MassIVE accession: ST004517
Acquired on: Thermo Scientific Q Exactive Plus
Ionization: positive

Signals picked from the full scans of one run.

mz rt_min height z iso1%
716.508 12.80 2.9e6 1 51
409.342 12.80 2.7e6 - -
297.242 12.80 9.7e5 - -
365.352 12.80 7.5e5 - -
632.439 12.80 5.0e5 2 52
286.310 12.82 1.1e6 1 17
113.017 12.82 5.8e5 - -
433.342 12.82 5.5e5 - -
610.426 12.82 4.8e5 2 69
99.512 12.83 3.6e6 - -
139.988 12.83 2.8e6 - -
92.037 12.83 2.2e6 - -
97.514 12.83 2.0e6 - -
163.990 12.83 1.9e6 - -
98.013 12.83 1.1e6 - -
141.983 12.83 1.1e6 - -
272.294 12.83 9.8e5 1 23
90.507 12.83 8.0e5 - -
390.321 12.83 7.5e5 - -
566.400 12.83 7.0e5 2 46
588.413 12.83 6.4e5 2 67
586.415 12.83 4.3e5 1 34
442.352 12.84 1.4e6 - -
108.517 12.84 7.6e5 - -
314.305 12.84 7.3e5 - -
525.362 12.84 6.2e5 - -
542.389 12.86 3.1e6 1 28
614.446 12.87 1.6e6 1 29
522.373 12.87 7.0e5 2 61
532.367 12.87 6.5e5 - -
358.237 12.87 5.7e5 - -
604.380 12.87 4.8e5 2 38
398.326 12.88 3.0e6 1 26
500.360 12.88 9.1e5 2 61
358.277 12.88 9.0e5 - -
386.326 12.88 5.9e5 - -
327.337 12.89 1.0e6 - -
478.347 12.89 9.5e5 2 42
456.334 12.89 8.5e5 2 53
244.227 12.91 2.9e6 1 18
